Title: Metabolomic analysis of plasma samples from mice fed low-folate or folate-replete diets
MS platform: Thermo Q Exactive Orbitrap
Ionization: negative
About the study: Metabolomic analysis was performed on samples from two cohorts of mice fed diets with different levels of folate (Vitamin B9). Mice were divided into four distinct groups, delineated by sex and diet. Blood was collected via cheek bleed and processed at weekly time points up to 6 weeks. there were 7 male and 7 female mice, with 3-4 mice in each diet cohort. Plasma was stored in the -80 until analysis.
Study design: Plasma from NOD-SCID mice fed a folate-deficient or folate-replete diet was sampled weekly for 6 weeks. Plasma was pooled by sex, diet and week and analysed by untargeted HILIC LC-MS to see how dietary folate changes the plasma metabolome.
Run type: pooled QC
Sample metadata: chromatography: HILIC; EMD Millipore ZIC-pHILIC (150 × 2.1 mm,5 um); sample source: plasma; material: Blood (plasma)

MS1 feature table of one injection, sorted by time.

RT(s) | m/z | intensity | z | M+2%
548 | 127.021 | 8.6e4 | - | -
548 | 236.053 | 7.2e4 | - | -
548 | 335.130 | 5.9e4 | - | -
548 | 217.808 | 5.9e4 | - | -
548 | 247.063 | 5.6e4 | - | -
548 | 256.989 | 5.6e4 | - | -
548 | 343.050 | 5.3e4 | - | -
548 | 179.061 | 5.1e4 | - | -
548 | 219.845 | 4.2e4 | - | -
548 | 105.019 | 4.0e4 | - | -
549 | 303.921 | 3.3e5 | - | -
549 | 162.839 | 3.0e5 | - | -
549 | 83.014 | 2.5e5 | - | -
549 | 255.822 | 2.3e5 | - | -
549 | 339.898 | 2.0e5 | - | -
549 | 305.918 | 1.8e5 | - | -
549 | 153.017 | 1.6e5 | - | -
549 | 239.023 | 1.6e5 | - | -
549 | 72.993 | 1.3e5 | - | -
549 | 164.836 | 1.1e5 | - | -
549 | 401.076 | 1.1e5 | - | -
549 | 201.802 | 9.7e4 | - | -
549 | 218.811 | 9.6e4 | - | -
549 | 343.893 | 9.0e4 | - | -
549 | 216.810 | 8.6e4 | - | -
549 | 201.038 | 7.9e4 | - | -
549 | 381.102 | 7.2e4 | - | -
549 | 175.829 | 6.4e4 | - | -
549 | 210.081 | 4.8e4 | - | -
549 | 248.065 | 4.8e4 | - | -
550 | 127.898 | 2.1e5 | - | -
550 | 149.046 | 2.0e5 | - | -
550 | 141.017 | 2.0e5 | - | -
550 | 220.808 | 1.1e5 | - | -
550 | 569.152 | 7.6e4 | - | -
550 | 269.088 | 6.9e4 | - | -
550 | 204.056 | 6.2e4 | - | -
550 | 214.811 | 4.5e4 | - | -
551 | 302.136 | 3.4e5 | 1 | -
551 | 96.978 | 1.8e5 | - | -
551 | 261.059 | 9.5e4 | - | -
551 | 247.130 | 6.1e4 | - | -
551 | 166.051 | 5.4e4 | - | -
551 | 473.240 | 4.1e4 | - | -
553 | 554.160 | 2.9e5 | - | -
553 | 73.030 | 1.6e5 | - | -
553 | 99.009 | 1.1e5 | - | -
553 | 217.041 | 9.0e4 | - | -
553 | 249.047 | 8.1e4 | - | -
553 | 887.921 | 8.0e4 | - | -
553 | 284.033 | 6.2e4 | - | -
553 | 205.160 | 5.9e4 | - | -
553 | 314.100 | 4.9e4 | - | -
554 | 444.087 | 3.0e5 | - | -
554 | 205.053 | 2.0e5 | - | -
554 | 278.929 | 1.9e5 | - | -
554 | 227.065 | 1.5e5 | - | -
554 | 139.985 | 1.3e5 | - | -
554 | 227.053 | 1.3e5 | - | -
554 | 427.073 | 1.1e5 | - | -
554 | 168.082 | 1.0e5 | - | -
554 | 331.125 | 8.1e4 | - | -
554 | 157.087 | 5.8e4 | - | -
554 | 159.078 | 5.0e4 | - | -
554 | 179.002 | 3.7e4 | - | -
555 | 239.065 | 3.1e5 | - | -
555 | 535.157 | 2.9e5 | 1 | -
555 | 280.926 | 2.0e5 | - | -
555 | 187.109 | 1.8e5 | - | -
555 | 322.114 | 1.8e5 | - | -
555 | 282.924 | 1.3e5 | - | -
555 | 347.076 | 9.4e4 | - | -
555 | 334.106 | 9.1e4 | - | -
555 | 242.052 | 8.1e4 | - | -
555 | 548.060 | 7.8e4 | - | -
555 | 227.104 | 7.8e4 | - | -
555 | 475.166 | 7.3e4 | - | -
555 | 553.162 | 7.2e4 | - | -
555 | 633.135 | 7.1e4 | - | -
555 | 265.148 | 6.8e4 | - | -
555 | 523.060 | 6.4e4 | - | -
555 | 393.102 | 6.2e4 | - | -
555 | 213.050 | 5.4e4 | - | -
555 | 210.026 | 5.4e4 | - | -
555 | 209.935 | 4.4e4 | - | -
555 | 180.088 | 4.1e4 | - | -
555 | 85.010 | 4.1e4 | - | -
556 | 203.021 | 3.5e5 | - | -
556 | 360.012 | 3.5e5 | - | -
556 | 356.150 | 3.2e5 | 1 | -
556 | 367.082 | 2.8e5 | - | -
556 | 108.013 | 2.5e5 | - | -
556 | 288.076 | 2.4e5 | - | -
556 | 205.018 | 1.5e5 | - | -
556 | 300.120 | 1.3e5 | - | -
556 | 403.103 | 1.2e5 | - | -
556 | 534.160 | 1.1e5 | - | -
556 | 493.164 | 7.0e4 | - | -
556 | 494.167 | 6.6e4 | - | -
556 | 703.210 | 6.5e4 | - | -
556 | 145.081 | 6.1e4 | - | -
556 | 215.056 | 6.1e4 | - | -
556 | 236.106 | 5.3e4 | - | -
556 | 332.115 | 5.3e4 | - | -
556 | 391.019 | 5.3e4 | - | -
556 | 207.037 | 5.1e4 | - | -
556 | 213.077 | 4.7e4 | - | -
556 | 128.049 | 4.6e4 | - | -
557 | 459.170 | 4.3e5 | 1 | 13
557 | 181.029 | 3.8e5 | - | -
557 | 481.165 | 3.8e5 | - | -
557 | 187.073 | 2.4e5 | 1 | 30
557 | 495.164 | 1.8e5 | - | -
557 | 333.112 | 1.6e5 | - | -
557 | 385.093 | 1.5e5 | - | -
557 | 627.224 | 1.3e5 | - | -
557 | 661.217 | 7.5e4 | - | -
557 | 475.148 | 7.3e4 | - | -
557 | 170.046 | 6.6e4 | - | -
557 | 457.168 | 4.6e4 | - | -
558 | 109.041 | 3.6e5 | - | -
558 | 125.036 | 2.0e5 | - | -
558 | 329.087 | 1.7e5 | - | -
558 | 438.985 | 1.3e5 | - | -
558 | 98.025 | 1.1e5 | - | -
558 | 276.064 | 1.1e5 | - | -
558 | 101.072 | 8.1e4 | - | -
558 | 95.976 | 7.7e4 | - | -
558 | 529.059 | 6.1e4 | - | -
558 | 231.099 | 6.1e4 | - | -
558 | 84.046 | 5.9e4 | - | -
558 | 135.045 | 4.2e4 | - | -
558 | 199.098 | 3.8e4 | - | -
558 | 82.030 | 3.8e4 | - | -
559 | 146.059 | 4.2e5 | - | -
559 | 321.081 | 4.1e5 | - | -
559 | 382.049 | 4.0e5 | 1 | -
559 | 79.957 | 2.6e5 | - | -
559 | 188.104 | 2.3e5 | - | -
559 | 458.126 | 2.0e5 | - | -
559 | 492.120 | 1.0e5 | - | -
559 | 291.131 | 8.5e4 | - | -
559 | 181.966 | 8.2e4 | - | -
559 | 183.018 | 8.1e4 | - | -
559 | 281.028 | 8.1e4 | - | -
559 | 503.146 | 7.1e4 | - | -
559 | 436.114 | 6.7e4 | - | -
559 | 529.158 | 5.7e4 | - | -
559 | 201.077 | 5.4e4 | - | -
559 | 184.062 | 5.3e4 | - | -
559 | 389.022 | 4.5e4 | - | -
559 | 211.098 | 4.3e4 | - | -
561 | 309.110 | 4.4e5 | - | -
561 | 335.096 | 3.9e5 | 1 | 10
561 | 432.130 | 2.5e5 | - | -
561 | 460.110 | 2.3e5 | - | -
561 | 438.116 | 2.0e5 | 1 | 27
561 | 202.072 | 1.6e5 | - | -
561 | 145.098 | 1.2e5 | - | -
561 | 259.013 | 1.2e5 | - | -
561 | 238.987 | 1.0e5 | - | -
561 | 606.167 | 9.9e4 | - | -
561 | 168.016 | 9.8e4 | - | -
561 | 607.107 | 9.8e4 | - | -
561 | 585.113 | 7.8e4 | - | -
561 | 514.102 | 7.6e4 | - | -
561 | 145.052 | 7.2e4 | - | -
561 | 185.042 | 6.1e4 | - | -
561 | 301.059 | 5.2e4 | - | -
561 | 491.124 | 4.1e4 | - | -
561 | 77.970 | 3.8e4 | - | -
562 | 487.179 | 4.7e5 | 1 | -
562 | 124.002 | 4.2e5 | - | -
562 | 194.906 | 2.6e5 | - | -
562 | 439.056 | 1.8e5 | - | -
562 | 124.000 | 1.4e5 | - | -
562 | 138.020 | 1.2e5 | - | -
562 | 308.033 | 1.1e5 | - | -
562 | 140.072 | 8.8e4 | - | -
562 | 482.093 | 8.3e4 | - | -
562 | 313.101 | 7.2e4 | - | -
562 | 842.561 | 7.0e4 | 1 | -
562 | 314.041 | 5.3e4 | - | -
562 | 92.022 | 3.8e4 | - | -
562 | 221.183 | 3.7e4 | - | -
562 | 417.188 | 3.6e4 | - | -
563 | 80.965 | 3.7e5 | - | -
563 | 417.061 | 2.0e5 | 1 | 25
563 | 270.077 | 1.2e5 | - | -
563 | 124.015 | 1.0e5 | - | -
563 | 145.014 | 8.7e4 | - | -
563 | 434.125 | 8.1e4 | - | -
563 | 292.046 | 7.0e4 | - | -
563 | 305.075 | 4.3e4 | - | -
563 | 377.003 | 4.2e4 | - | -
563 | 167.108 | 3.6e4 | - | -
564 | 273.000 | 2.6e5 | - | -
564 | 418.001 | 2.5e5 | - | -
564 | 564.059 | 7.4e4 | - | -
564 | 485.026 | 5.3e4 | - | -
